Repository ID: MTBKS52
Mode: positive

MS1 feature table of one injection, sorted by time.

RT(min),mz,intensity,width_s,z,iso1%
5.00,139.026,8.1e0,3,-,-
5.02,577.161,4.2e1,6,-,-
5.03,569.309,3.9e1,4,2,62
5.03,331.079,1.8e1,4,-,-
5.03,100.507,1.3e1,14,-,-
5.03,241.888,1.0e1,5,-,-
5.04,565.144,1.5e1,4,-,-
5.04,117.955,9.1e0,4,-,-
5.05,701.164,1.7e1,3,-,-
5.06,655.179,3.5e1,3,-,-
5.06,165.985,8.1e0,5,-,-
5.08,158.005,1.4e1,6,-,-
5.08,142.985,7.1e0,4,-,-
5.10,347.084,1.3e1,4,-,-
5.11,111.983,2.6e1,13,-,-
5.11,627.168,1.5e1,4,-,-
5.12,201.008,1.8e1,5,-,-
5.13,191.141,1.1e1,4,-,-
5.15,552.253,7.1e0,4,-,-
5.16,110.015,1.6e1,9,-,-
5.18,169.971,1.5e1,7,-,-
5.18,185.984,1.2e1,4,-,-
5.19,100.012,8.1e0,5,-,-
5.20,503.188,2.8e1,3,-,-
5.23,339.115,7.1e0,3,-,-
5.24,115.966,1.9e1,11,-,-
5.24,105.035,1.4e1,4,-,-
5.24,159.963,9.1e0,4,-,-
5.25,843.152,1.0e1,4,-,-
5.26,102.089,2.1e1,4,-,-
5.27,861.186,4.5e1,3,-,-
5.27,891.187,4.2e1,3,-,-
5.29,830.180,3.3e1,5,-,-
5.29,525.111,3.0e1,5,-,-
5.29,332.075,1.6e1,2,-,-
5.29,1532.297,2.2e1,3,-,-
5.29,111.985,1.8e1,3,-,-
5.30,637.051,8.1e0,4,-,-
5.31,758.194,1.7e1,3,-,-
5.32,1008.141,3.3e1,3,-,-
5.32,629.095,1.0e1,3,-,-
5.32,101.061,8.6e0,5,-,-
5.33,140.995,8.1e0,11,-,-
5.33,547.067,7.1e0,2,-,-
5.34,507.114,3.5e1,2,-,-
5.34,815.191,3.3e1,6,-,-
5.34,102.093,2.9e1,10,-,-
5.34,137.100,2.2e1,4,-,-
5.34,111.982,2.1e1,4,-,-
5.34,114.973,1.4e1,4,-,-
5.34,171.990,1.0e1,4,-,-
5.35,133.102,4.2e1,3,-,-
5.35,112.515,8.1e0,5,-,-
5.36,425.114,8.5e0,3,-,-
5.37,154.996,3.7e1,12,-,-
5.37,223.131,2.0e1,2,-,-
5.37,236.937,9.1e0,3,-,-
5.38,837.248,1.0e1,3,-,-
5.38,139.026,8.0e0,2,-,-
5.39,102.088,2.4e1,5,-,-
5.39,464.109,1.4e1,3,-,-
5.39,816.212,1.0e1,3,-,-
5.40,107.073,1.2e1,2,-,-
5.43,171.998,1.2e1,3,-,-
5.44,684.180,1.3e1,4,-,-
5.45,110.017,2.2e1,21,-,-
5.45,111.983,2.1e1,3,-,-
5.46,492.129,7.5e0,4,-,-
5.47,392.262,1.3e1,4,-,-
5.48,143.966,9.5e0,10,-,-
5.49,158.002,1.4e1,4,-,-
5.50,171.149,6.1e0,4,-,-
5.50,111.979,1.8e1,4,-,-
5.50,171.992,1.7e1,5,-,-
5.51,745.192,3.4e1,4,-,-
5.51,112.961,1.2e1,3,-,-
5.51,340.079,1.2e1,4,-,-
5.52,771.210,4.1e1,3,-,-
5.52,714.202,2.7e1,3,-,-
5.52,185.984,1.3e1,4,-,-
5.53,680.191,1.8e1,3,-,-
5.53,158.006,1.7e1,3,-,-
5.53,100.509,1.5e1,8,-,-
5.54,691.210,3.7e1,3,-,-
5.55,715.187,2.1e1,4,-,-
5.55,100.507,1.3e1,8,-,-
5.56,111.983,2.5e1,6,-,-
5.56,258.888,8.1e0,9,-,-
5.58,115.961,2.0e1,7,-,-
5.59,115.967,2.5e1,6,-,-
5.59,159.959,1.4e1,4,-,-
5.59,156.960,1.0e1,3,-,-
5.59,176.967,1.0e1,3,-,-
5.60,145.926,1.0e1,3,-,-
5.63,155.001,2.9e1,9,-,-
5.64,158.003,1.6e1,9,-,-
5.65,111.518,1.0e1,5,-,-
5.66,111.985,2.0e1,4,-,-
5.67,110.017,2.8e1,24,-,-
5.67,319.082,2.3e1,3,-,-
5.67,766.280,9.1e0,3,-,-
5.68,567.169,4.4e1,3,-,-
5.69,112.514,7.1e0,4,-,-
5.70,100.509,1.8e1,12,-,-
5.71,137.978,6.1e0,4,-,-
5.72,579.124,1.6e1,3,-,-
5.72,182.984,2.6e1,9,-,-
5.72,773.252,1.6e1,4,-,-
5.73,186.957,4.9e1,23,-,-
5.74,772.191,2.8e1,6,-,-
5.74,112.963,1.3e1,3,-,-
5.74,102.013,7.1e0,5,-,-
5.75,772.207,4.7e1,3,-,-
5.75,156.976,1.3e1,3,-,-
5.76,111.982,2.6e1,4,-,-
5.77,154.996,3.9e1,12,-,-
5.78,185.982,1.4e1,4,-,-
5.80,139.959,1.2e1,4,-,-
5.80,114.972,1.0e1,4,-,-
5.81,154.992,3.2e1,5,-,-
5.83,169.979,1.9e1,10,-,-
5.83,111.984,1.9e1,6,-,-
5.85,112.015,3.5e1,22,-,-
5.85,185.984,1.2e1,5,-,-
5.85,149.952,9.6e0,12,-,-
5.85,211.027,6.1e0,3,-,-
5.87,158.001,1.5e1,3,-,-
5.90,139.034,3.2e1,4,-,-
5.92,186.960,4.1e1,4,-,-
5.92,154.995,2.7e1,3,-,-
5.92,201.008,2.5e1,10,-,-
5.92,171.991,1.4e1,10,-,-
5.92,145.929,8.1e0,7,-,-
5.94,358.147,2.7e1,3,-,-
5.94,258.888,1.2e1,3,-,-
5.95,182.976,2.6e1,6,-,-
5.96,201.003,2.2e1,6,-,-
5.97,128.952,5.2e1,8,-,-
5.97,102.090,2.9e1,21,-,-
5.97,159.965,1.6e1,10,1,19
5.97,1285.640,9.1e0,3,-,-
5.97,685.157,8.1e0,3,-,-
5.97,138.974,8.1e0,5,-,-
6.00,211.130,3.4e1,4,-,-
6.00,111.519,1.2e1,16,-,-
6.01,169.982,2.1e1,9,-,-
6.01,139.959,7.7e0,4,-,-
6.02,258.882,1.0e1,4,-,-
6.03,128.949,5.1e1,3,-,-
6.05,141.001,7.1e0,7,-,-
6.06,102.092,2.2e1,12,-,-
6.06,1048.220,8.1e0,4,-,-
6.06,112.516,8.1e0,8,-,-
6.07,303.873,1.0e1,5,-,-
6.07,126.958,8.2e0,3,-,-
6.08,117.959,1.3e1,4,-,-
6.09,154.993,3.5e1,4,-,-
6.09,112.966,1.4e1,6,-,-
6.10,142.960,7.2e0,5,-,-
6.11,130.005,8.1e0,4,-,-
6.13,629.120,3.2e1,5,-,-
6.13,241.880,1.2e1,8,-,-
6.16,279.167,6.1e0,6,-,-
6.19,111.980,2.9e1,19,-,-
6.20,139.986,2.1e1,4,-,-
6.21,117.932,8.1e0,4,-,-
6.22,114.973,1.2e1,3,-,-
6.23,241.884,1.4e1,6,-,-
6.24,186.954,3.9e1,3,-,-
6.25,149.953,1.7e1,5,-,-
6.27,128.949,5.0e1,5,-,-
6.27,117.955,1.1e1,7,-,-
6.27,140.955,7.1e0,5,-,-
6.28,331.093,1.2e1,3,-,-
6.28,509.132,1.0e1,3,-,-
6.29,184.981,1.2e1,7,-,-
6.29,112.955,1.1e1,4,-,-
6.29,1048.275,6.1e0,5,-,-
6.31,430.127,4.3e1,3,-,-
6.31,613.142,1.2e1,3,-,-
6.32,481.316,4.1e1,5,-,-
6.32,185.986,1.4e1,8,-,-
6.32,158.002,1.3e1,6,-,-
6.33,102.091,2.8e1,14,-,-
6.33,201.006,2.2e1,9,-,-
6.33,301.255,3.1e1,5,-,-
6.33,111.515,9.1e0,7,-,-
6.35,670.184,9.1e0,4,-,-
6.35,140.996,7.1e0,4,-,-
6.37,154.996,3.5e1,5,-,-
6.38,169.979,1.9e1,4,-,-
6.38,303.873,1.2e1,3,-,-
6.40,547.284,3.5e1,3,-,-
6.40,255.210,2.4e1,3,-,-
6.40,111.518,1.5e1,7,-,-
6.41,241.889,1.0e1,4,-,-
6.42,171.992,1.5e1,8,-,-
6.44,112.961,1.8e1,8,-,-
6.44,114.968,1.2e1,3,-,-
6.45,142.969,1.3e1,5,-,-
6.46,186.958,5.2e1,20,-,-
6.47,126.961,7.1e0,8,-,-
6.49,149.948,8.2e0,5,-,-
6.50,158.000,1.4e1,12,-,-
6.51,115.966,2.7e1,23,1,15
6.51,139.984,2.4e1,4,-,-
6.52,241.884,2.1e1,5,-,-
6.53,112.958,1.6e1,4,-,-
6.54,113.016,8.1e0,5,-,-
6.55,169.979,1.7e1,6,-,-
6.56,110.018,3.0e1,14,-,-
6.56,176.971,7.1e0,4,-,-
6.56,130.008,7.1e0,5,-,-
6.57,102.091,3.3e1,33,-,-
6.57,182.986,3.1e1,7,-,-
6.58,201.007,2.5e1,4,-,-
6.60,111.520,1.3e1,10,-,-
6.60,145.935,1.8e1,8,-,-
6.60,158.004,1.4e1,10,-,-
6.60,137.986,8.1e0,4,-,-
6.61,155.965,7.1e0,3,-,-
6.61,187.956,7.1e0,4,-,-
6.62,800.290,2.1e1,4,-,-
6.62,143.963,1.4e1,8,-,-
6.62,112.520,7.4e0,7,-,-
6.63,301.248,1.2e1,3,-,-
6.64,115.962,2.1e1,6,-,-
6.64,139.990,1.8e1,4,-,-
6.64,184.979,1.6e1,6,-,-
6.66,114.968,1.1e1,5,-,-
6.67,171.993,1.7e1,9,-,-
6.68,100.508,2.3e1,47,-,-
6.70,111.983,3.5e1,5,-,-
6.70,110.017,3.1e1,14,-,-
6.70,169.979,2.2e1,3,-,-
6.70,127.968,7.1e0,4,-,-
6.70,139.016,6.1e0,4,-,-
6.71,186.954,5.0e1,3,-,-
6.71,100.012,8.0e0,3,-,-
6.71,145.923,7.5e0,4,-,-
6.73,142.960,1.2e1,7,-,-
6.74,171.989,1.8e1,5,-,-
6.75,241.883,1.6e1,10,-,-
6.76,112.514,8.8e0,4,-,-
6.78,143.963,1.5e1,6,-,-
6.78,130.008,1.2e1,6,-,-
6.78,101.071,8.8e0,3,-,-
6.80,145.933,1.7e1,4,-,-
6.81,139.985,2.8e1,6,-,-
6.82,185.983,1.4e1,6,-,-
6.83,113.017,7.1e0,13,-,-
6.84,154.998,3.8e1,9,-,-
6.85,100.007,7.1e0,8,-,-
6.87,143.958,1.8e1,17,-,-
6.87,156.969,1.5e1,8,-,-
6.87,258.892,1.4e1,5,-,-
6.87,140.990,8.1e0,6,-,-
6.88,171.993,1.5e1,8,-,-
6.89,115.965,2.5e1,6,-,-
6.89,169.978,2.2e1,10,-,-
6.89,159.960,2.0e1,6,-,-
6.90,260.891,6.5e0,5,-,-
6.92,199.984,7.1e0,3,-,-
6.94,185.982,1.3e1,11,-,-
6.95,115.963,2.0e1,4,-,-
6.97,111.983,2.9e1,11,-,-
6.97,127.965,7.2e0,4,-,-
6.97,102.013,7.1e0,3,-,-
6.98,110.018,3.8e1,18,-,-
6.98,201.004,2.2e1,5,-,-
6.99,599.299,4.2e1,3,-,-
6.99,241.883,2.0e1,7,-,-
7.01,111.979,2.7e1,4,-,-
7.01,145.927,1.4e1,5,-,-
7.02,171.992,1.8e1,4,-,-
7.04,115.966,2.9e1,12,-,-
7.04,114.971,1.5e1,5,-,-
7.04,100.009,6.1e0,5,-,-
7.05,126.964,8.1e0,4,-,-
7.05,117.955,7.1e0,4,-,-
7.06,117.931,7.1e0,5,-,-
7.07,601.315,1.4e1,3,-,-
7.07,171.991,1.3e1,5,-,-
7.07,330.067,1.0e1,3,-,-
7.08,113.016,1.0e1,6,-,-
7.09,186.954,5.3e1,6,-,-
7.11,182.982,3.1e1,9,-,-
7.11,102.093,1.8e1,4,-,-
7.11,145.927,9.4e0,3,-,-
7.11,155.979,7.1e0,6,-,-
7.12,111.984,3.4e1,6,-,-
7.12,158.004,1.5e1,12,-,-
7.15,374.293,3.1e1,4,-,-
7.15,140.996,1.6e1,3,-,-
7.15,505.350,5.3e1,3,-,-
7.15,235.169,4.8e1,3,-,-
7.15,177.126,4.2e1,4,-,-
7.15,213.147,3.9e1,3,-,-
7.15,680.435,1.4e1,3,-,-
7.15,137.985,9.9e0,7,-,-
7.16,307.085,5.0e1,4,-,-
7.16,267.067,4.7e1,3,-,-
7.16,708.374,4.1e1,2,-,-
7.16,1091.497,3.7e1,4,-,-
7.16,135.117,2.1e1,3,-,-
7.16,362.138,1.9e1,4,-,-
7.16,692.349,1.7e1,3,-,-
7.16,194.578,1.1e1,4,-,-
7.16,405.156,8.1e0,5,-,-
7.18,102.095,2.2e1,7,-,-
7.18,156.975,1.3e1,4,-,-
7.18,156.001,8.1e0,5,-,-
7.20,117.959,1.4e1,9,-,-
7.20,154.996,3.9e1,12,-,-
7.22,111.982,3.3e1,12,-,-
7.23,111.985,3.0e1,4,-,-
7.26,115.963,2.4e1,13,-,-
7.26,112.970,1.5e1,5,-,-
7.26,242.891,8.1e0,3,-,-
7.27,293.198,9.1e0,4,-,-
7.28,139.958,1.0e1,5,-,-
7.29,124.955,8.9e0,4,-,-
7.31,139.992,1.9e1,5,-,-
7.31,100.010,8.1e0,9,-,-
7.33,243.887,6.1e0,3,-,-
7.34,111.520,2.1e1,6,-,-
7.34,112.965,2.0e1,4,-,-
7.35,241.881,2.1e1,7,-,-
7.35,303.879,1.4e1,4,-,-
7.35,156.958,1.0e1,5,-,-
7.35,110.518,7.1e0,7,-,-
7.36,169.977,2.5e1,10,1,20
7.36,182.187,7.1e0,2,-,-
7.37,184.976,1.9e1,4,-,-
7.37,100.013,7.1e0,7,-,-
7.39,258.884,1.1e1,5,-,-
7.40,111.984,2.9e1,4,-,-
7.41,100.508,2.8e1,19,1,11
7.41,112.518,1.2e1,8,-,-
7.41,127.040,6.4e0,4,-,-
7.42,185.984,1.1e1,4,-,-
7.42,158.003,1.1e1,6,-,-
7.44,154.997,4.0e1,5,-,-
7.44,102.091,2.3e1,11,-,-
7.45,117.956,1.2e1,5,-,-
7.46,147.963,7.1e0,3,-,-
7.48,113.016,1.2e1,6,-,-
7.48,117.929,9.1e0,4,-,-
7.50,111.983,2.7e1,10,-,-
7.50,143.957,1.4e1,3,-,-
7.52,139.988,2.4e1,7,-,-
7.53,186.959,4.9e1,6,-,-
7.53,171.988,2.1e1,11,-,-
7.53,111.518,1.5e1,9,-,-
7.53,185.985,1.6e1,3,-,-
7.53,145.932,1.3e1,10,-,-
7.53,113.013,6.1e0,5,-,-
7.54,303.887,1.3e1,3,-,-
7.55,114.974,1.1e1,6,-,-
7.58,125.097,1.4e1,5,-,-
7.58,443.204,7.1e0,3,-,-
7.59,253.075,2.6e1,4,-,-
7.59,696.380,2.2e1,3,-,-
7.59,351.148,1.3e1,4,-,-
7.59,151.108,1.1e1,4,-,-
7.59,667.217,1.1e1,2,-,-
7.59,425.192,1.0e1,5,-,-
7.59,389.161,4.3e1,4,1,24
7.59,362.289,3.9e1,3,-,-
7.59,1097.543,3.8e1,3,1,95
7.59,712.402,3.5e1,4,-,-
7.59,133.102,3.3e1,4,-,-
7.59,135.116,3.1e1,4,-,-
7.59,685.444,3.0e1,3,-,-
7.59,376.309,2.9e1,5,-,-
7.59,1101.551,1.7e1,2,-,-
7.59,107.084,1.2e1,4,-,-
7.59,111.083,1.0e1,4,-,-
7.60,426.167,3.3e1,3,-,-
7.60,169.982,1.3e1,4,-,-
7.60,428.202,6.9e0,5,-,-
7.61,384.159,2.1e1,2,-,-
7.61,111.523,1.3e1,4,-,-
7.64,236.938,7.1e0,7,-,-
7.64,102.092,2.7e1,3,-,-
7.64,139.982,2.3e1,4,-,-
7.64,117.959,1.2e1,6,-,-
7.64,114.967,8.9e0,3,-,-
7.67,182.983,3.1e1,4,-,-
7.68,112.521,9.1e0,8,-,-
7.69,180.148,3.4e1,5,-,-
7.69,297.112,7.1e0,5,-,-
7.69,268.074,3.1e1,4,-,-
7.69,485.244,2.8e1,2,-,-
7.69,135.118,2.3e1,5,-,-
7.69,309.096,1.8e1,4,-,-
7.69,130.005,7.1e0,8,-,-
7.69,137.968,6.2e0,5,-,-
7.70,237.147,1.8e1,3,-,-
7.70,167.134,8.1e0,4,-,-
